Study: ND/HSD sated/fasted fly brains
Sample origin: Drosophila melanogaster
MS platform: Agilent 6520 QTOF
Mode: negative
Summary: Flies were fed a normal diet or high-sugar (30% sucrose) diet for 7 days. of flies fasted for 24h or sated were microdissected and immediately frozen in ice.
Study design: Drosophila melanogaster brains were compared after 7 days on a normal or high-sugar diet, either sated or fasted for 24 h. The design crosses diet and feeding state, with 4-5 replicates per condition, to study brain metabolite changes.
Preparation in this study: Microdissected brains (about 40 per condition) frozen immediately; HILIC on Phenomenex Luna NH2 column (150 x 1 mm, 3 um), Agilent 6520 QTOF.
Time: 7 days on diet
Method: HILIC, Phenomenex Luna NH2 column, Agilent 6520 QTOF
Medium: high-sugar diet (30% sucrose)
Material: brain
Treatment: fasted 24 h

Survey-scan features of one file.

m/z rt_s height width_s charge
176.045 517 1.9e3 137 -
743.539 517 1.0e3 32 -
352.858 517 7.4e2 13 -
209.067 517 6.4e2 9 -
165.977 518 1.2e3 6 -
261.059 519 6.8e2 10 -
435.084 520 1.4e3 12 -
186.972 520 8.8e2 32 -
969.008 520 7.0e2 11 -
744.553 521 7.3e2 33 -
171.138 522 1.7e3 59 -
281.250 522 1.0e3 26 -
235.181 522 6.6e2 23 -
330.985 522 6.5e2 13 -
98.952 523 1.1e3 15 -
176.981 523 1.0e3 17 -
228.206 523 6.4e2 18 -
210.920 525 1.8e3 22 -
249.025 525 1.3e3 11 -
115.076 525 8.9e2 22 -
199.170 525 8.6e2 34 -
134.972 525 8.1e2 19 -
258.919 526 1.6e3 10 -
292.890 526 1.6e3 32 -
192.903 526 1.2e3 47 -
285.046 526 1.1e3 21 -
112.981 526 1.1e3 8 -
337.899 526 9.3e2 31 -
261.055 526 7.7e2 16 -
268.075 526 7.1e2 27 -
155.946 527 1.1e3 37 -
254.958 527 7.3e2 31 -
356.991 529 6.5e2 13 -
258.921 530 1.6e3 30 -
310.900 530 7.2e2 28 -
177.037 531 9.5e2 7 -
192.901 532 1.1e3 8 -
233.925 532 7.9e2 7 -
288.906 532 7.2e2 10 -
338.898 532 6.5e2 9 -
156.948 533 1.3e3 47 -
396.861 533 1.2e3 19 -
485.290 533 8.5e2 13 -
194.938 534 1.8e3 47 -
210.924 534 1.7e3 6 -
958.973 534 9.4e2 71 -
706.999 534 7.1e2 12 -
286.911 535 1.4e3 27 -
288.911 536 9.0e2 23 -
485.297 537 8.6e2 9 -
135.032 537 8.5e2 38 -
254.902 537 6.7e2 23 -
210.917 539 1.5e3 13 -
233.045 539 1.2e3 29 -
1042.041 539 8.2e2 33 -
691.976 540 1.1e3 36 -
842.594 540 8.5e2 16 1
807.992 540 7.5e2 36 -
316.117 540 7.4e2 8 -
177.041 542 1.2e3 37 -
61.989 542 9.7e2 20 -
176.928 543 7.8e2 50 -
800.576 544 9.2e2 10 -
798.566 546 9.6e2 8 -
838.553 546 8.5e2 10 1
743.544 546 8.3e2 9 -
155.947 547 1.1e3 18 -
358.877 548 6.6e2 33 -
852.512 550 7.0e2 8 -
836.537 551 1.2e3 11 1
286.908 551 7.1e2 11 -
337.124 552 7.9e2 15 -
834.524 552 7.9e2 11 1
261.058 552 7.2e2 20 -
281.246 552 6.8e2 12 -
775.571 552 6.4e2 7 -
908.053 553 7.5e2 14 -
826.495 555 1.6e3 14 1
701.508 556 9.5e2 10 -
247.044 557 1.6e3 6 -
1015.984 557 1.3e3 20 1
846.482 557 8.6e2 18 1
789.803 557 8.6e2 16 -
798.530 558 9.2e2 8 1
194.941 560 1.1e3 6 -
825.488 562 1.9e3 10 -
774.530 562 1.5e3 14 -
700.497 562 1.1e3 13 -
697.479 563 2.0e3 14 1
193.055 563 1.1e3 6 -
392.764 563 7.0e2 6 -
150.938 563 6.8e2 11 -
285.097 564 1.5e3 10 -
199.171 564 8.6e2 31 -
256.236 564 8.3e2 15 -
844.478 565 9.7e2 16 -
775.533 565 6.8e2 14 -
205.157 565 6.8e2 34 -
842.456 566 7.7e2 27 -
821.454 567 1.5e3 18 -
807.992 568 7.6e2 36 -
281.249 569 1.1e3 29 -
279.233 569 9.9e2 22 -
771.506 569 9.3e2 17 -
199.168 569 7.9e2 10 -
773.520 570 1.1e3 13 -
840.444 570 9.9e2 24 1
227.201 572 2.0e3 42 -
1002.922 572 1.8e3 140 -
235.181 572 1.2e3 21 -
415.224 572 7.4e2 15 -
1031.981 572 6.9e2 65 -
691.975 573 1.3e3 78 -
838.436 573 8.8e2 17 -
120.038 573 7.7e2 10 -
277.217 574 8.3e2 13 -
181.071 574 7.6e2 19 -
174.059 574 6.8e2 19 -
768.479 575 9.6e2 15 -
669.448 576 6.4e2 12 -
796.454 577 1.3e3 19 -
1030.013 577 1.1e3 110 -
186.974 577 8.7e2 17 -
691.430 578 1.6e3 12 1
836.426 578 6.6e2 15 -
794.440 579 1.0e3 13 1
776.448 580 1.4e3 13 -
193.055 580 9.5e2 11 -
115.076 581 1.5e3 24 -
691.980 583 1.0e3 7 -
261.058 583 9.6e2 8 -
777.450 583 8.9e2 13 -
605.999 583 6.5e2 5 -
253.019 584 6.9e2 52 -
138.940 584 6.9e2 5 -
325.016 585 9.4e2 6 -
233.045 585 8.1e2 16 -
155.947 586 1.1e3 14 -
728.547 588 9.5e2 13 -
706.460 588 8.2e2 10 -
301.159 588 6.8e2 12 -
208.070 590 1.3e3 27 -
258.921 590 1.3e3 29 -
742.537 590 9.5e2 74 -
272.879 590 6.6e2 13 -
881.024 590 6.6e2 39 -
270.881 591 8.7e2 41 -
336.898 592 1.3e3 28 -
983.988 592 1.2e3 9 -
256.237 592 8.3e2 34 -
134.972 592 7.8e2 29 -
138.019 592 6.4e2 37 -
174.955 593 1.6e3 19 -
483.117 593 7.6e2 24 -
210.922 594 1.9e3 7 -
177.039 594 8.4e2 35 -
728.558 595 9.3e2 95 1
285.100 596 1.8e3 53 -
155.945 596 1.0e3 11 -
261.055 596 9.2e2 18 -
254.905 596 8.4e2 35 -
539.138 596 7.4e2 18 -
740.522 596 6.9e2 41 -
199.170 597 8.2e2 53 -
288.906 598 1.1e3 13 -
120.037 598 1.0e3 35 -
233.923 598 9.5e2 21 -
234.921 598 7.2e2 21 -
288.909 601 1.3e3 19 -
284.271 604 6.9e2 13 -
357.079 605 1.6e3 20 -
292.890 605 1.1e3 54 -
336.902 605 9.8e2 23 -
1015.987 605 7.5e2 38 -
319.955 608 1.1e3 19 -
233.922 609 8.6e2 7 -
499.047 610 6.9e2 8 -
543.011 610 6.6e2 10 -
163.999 611 1.8e3 17 -
273.001 611 1.0e3 19 -
418.002 611 9.5e2 14 -
261.059 611 6.5e2 11 -
284.266 611 6.4e2 27 -
171.136 612 9.9e2 19 -
335.928 612 8.5e2 12 -
322.040 612 7.9e2 15 -
339.033 612 6.6e2 28 -
375.946 613 1.6e3 10 -
241.976 613 1.4e3 21 -
297.973 614 1.4e3 21 -
181.966 614 1.0e3 28 -
254.957 614 9.4e2 26 -
155.947 614 9.2e2 23 -
112.985 614 7.0e2 36 -
288.969 614 6.9e2 11 -
192.899 614 6.5e2 9 -
375.950 615 1.7e3 24 -
174.955 615 1.7e3 77 -
79.958 615 6.9e2 16 -
285.044 616 1.0e3 16 -
145.989 616 6.4e2 11 -
193.053 617 1.4e3 88 -
891.971 618 1.0e3 21 -
756.475 618 6.5e2 14 -
297.976 619 1.2e3 9 -
890.968 621 1.8e3 22 2
889.962 621 7.8e2 20 2
177.037 622 1.1e3 15 -
124.109 624 1.0e3 6 -
135.971 624 6.9e2 17 -
325.022 624 6.8e2 17 -
174.952 625 1.5e3 9 -
174.086 627 9.6e2 14 -
875.946 628 1.4e3 14 2
287.913 628 6.7e2 22 -
285.046 629 8.5e2 20 -
726.543 630 6.6e2 45 -
155.946 631 1.0e3 10 -
270.881 631 9.9e2 19 -
121.030 631 8.5e2 61 -
131.082 632 1.3e3 21 -
332.863 634 6.4e2 15 -
125.009 635 9.0e2 6 -
862.938 635 7.8e2 14 -
783.497 637 9.2e2 23 -
233.045 640 1.3e3 34 -
325.015 640 9.8e2 9 -
273.129 641 8.1e2 15 -
188.937 641 7.1e2 10 -
210.924 642 1.9e3 46 -
271.082 642 6.4e2 17 -
234.925 643 9.9e2 7 -
174.085 643 8.3e2 5 -
254.905 643 8.3e2 23 -
336.899 644 1.2e3 46 -
310.902 645 1.0e3 20 -
193.056 646 8.7e2 6 -
235.179 646 6.9e2 16 -
183.016 646 6.8e2 20 -
285.042 646 6.4e2 10 -
186.973 647 6.8e2 45 -
233.923 648 1.5e3 61 -
127.051 648 1.3e3 20 -
214.915 648 7.8e2 10 -
310.897 649 9.5e2 14 -
364.889 650 1.1e3 46 -
210.923 651 1.6e3 30 -
336.896 651 9.3e2 14 -
177.040 653 7.8e2 34 -
992.508 654 7.9e2 20 2
233.045 656 1.1e3 17 -
176.043 657 1.3e3 10 -
171.138 657 1.2e3 61 -
287.911 658 8.4e2 22 -
258.920 659 1.2e3 76 -
292.889 660 1.8e3 16 -
249.030 660 1.1e3 6 -
978.992 660 8.5e2 19 2
997.003 660 6.7e2 10 -
352.853 660 6.4e2 20 -
288.909 661 1.8e3 34 -
155.946 661 1.4e3 44 -
192.902 661 1.0e3 73 -
254.902 662 7.9e2 8 -
135.969 662 7.0e2 6 -
114.925 663 6.9e2 47 -
253.019 664 7.0e2 18 -
352.863 666 7.1e2 16 -
132.936 667 1.3e3 72 -
310.900 668 1.4e3 27 -
325.020 668 9.1e2 56 -
997.015 668 6.4e2 52 -
285.101 670 1.1e3 21 -
292.891 671 1.6e3 19 -
258.923 672 9.3e2 16 -
283.266 675 1.1e3 10 -
742.539 675 9.0e2 21 1
193.056 678 7.6e2 19 -
233.043 680 1.0e3 17 -
665.214 680 8.8e2 24 -
234.922 681 1.1e3 10 -
176.927 681 1.1e3 61 -
254.905 681 9.1e2 20 -
807.993 681 6.5e2 32 -
156.953 682 1.5e3 17 -
247.046 682 1.4e3 14 -
138.942 682 1.3e3 30 -
204.913 683 1.3e3 18 -
122.967 684 1.8e3 16 -
134.973 684 1.1e3 17 -
98.952 684 1.0e3 59 -
155.063 684 8.6e2 16 -
158.950 684 6.9e2 20 -
257.046 685 6.7e2 11 -
254.959 686 1.7e3 28 -
198.964 686 1.7e3 22 -
334.896 686 6.8e2 10 -
354.855 686 6.8e2 10 -
294.900 687 1.3e3 14 -
228.931 687 1.2e3 14 -
174.953 687 1.0e3 13 -
254.901 687 7.6e2 9 -
94.981 689 1.1e3 34 -
276.944 689 8.7e2 10 -
958.976 689 6.4e2 44 -
270.941 690 8.6e2 6 -
131.046 690 7.5e2 26 -
352.860 691 1.3e3 10 -
174.922 691 1.0e3 15 -
204.968 691 8.6e2 16 -
193.053 691 7.9e2 24 -
230.916 692 1.2e3 23 -
180.926 692 1.0e3 12 -
306.851 692 9.4e2 14 -
234.922 692 7.1e2 9 -
344.851 692 6.5e2 4 -
214.048 693 1.5e3 10 -
246.980 693 1.5e3 22 -
304.857 693 1.3e3 13 -
362.817 693 1.1e3 11 -
222.933 693 9.7e2 12 -
248.895 693 6.6e2 13 -
288.909 694 1.5e3 16 -
181.008 694 1.2e3 15 -
524.298 694 9.2e2 11 -
292.891 695 1.1e3 7 -
296.849 695 9.0e2 11 -
420.776 695 8.1e2 14 -
240.882 695 8.0e2 14 -
280.896 695 7.3e2 7 -
238.883 696 1.2e3 7 -
298.841 696 8.0e2 16 -
364.809 696 7.0e2 14 -
200.888 697 1.0e3 18 -
422.772 697 7.8e2 11 -
414.758 697 7.0e2 11 -
258.985 697 6.7e2 10 -
362.813 698 8.2e2 8 -
260.841 699 9.0e2 9 -
328.984 699 8.7e2 17 -
198.892 700 1.7e3 18 -
248.838 700 1.3e3 23 -
432.723 700 1.2e3 16 -
222.935 700 1.2e3 13 -
304.937 700 9.9e2 19 -
472.717 700 7.4e2 15 -
538.680 700 6.8e2 9 -
314.811 701 1.4e3 20 -
374.765 701 1.1e3 18 -
171.137 701 1.0e3 14 -
376.761 701 7.9e2 14 -
548.642 702 1.2e3 18 -
488.682 702 8.5e2 13 -
486.667 702 7.0e2 13 -
552.636 702 7.0e2 15 -
316.806 703 1.7e3 22 -
132.920 703 9.9e2 30 -
550.639 703 9.8e2 16 -
434.720 703 8.9e2 18 -
318.804 703 8.6e2 23 -
430.727 703 8.3e2 14 -
546.637 703 7.5e2 16 -
424.713 703 7.4e2 13 -
296.843 703 7.4e2 10 -
530.672 703 6.5e2 12 -
280.893 703 6.4e2 18 -
490.682 704 1.2e3 20 -
212.020 704 1.0e3 37 -
542.621 704 1.0e3 16 -
260.845 704 9.6e2 16 -
320.970 704 7.9e2 24 -
606.602 704 7.5e2 14 -
590.635 704 6.5e2 11 -
709.958 705 1.3e3 13 -
181.006 705 9.3e2 18 -
482.666 705 8.5e2 8 -
532.670 705 7.1e2 9 -
134.915 705 6.8e2 33 -
212.838 706 1.2e3 10 -
316.882 706 6.4e2 12 -
232.925 707 1.4e3 8 -
608.596 707 7.0e2 18 -
544.624 708 8.4e2 10 -
308.792 708 6.8e2 19 -
221.995 708 6.4e2 5 -
440.680 709 1.5e3 8 -
610.587 709 7.6e2 11 -
249.036 710 1.1e3 39 -
709.465 710 1.0e3 18 -
544.264 710 7.9e2 10 -
280.976 710 7.3e2 9 -
614.554 711 6.5e2 14 -
362.983 712 6.9e2 12 -
734.465 713 9.5e2 18 -
210.931 714 1.2e3 33 -
624.545 714 9.6e2 12 -
636.520 714 8.8e2 15 -
424.705 714 7.5e2 6 -
214.836 714 6.7e2 20 -
252.831 715 1.0e3 22 -
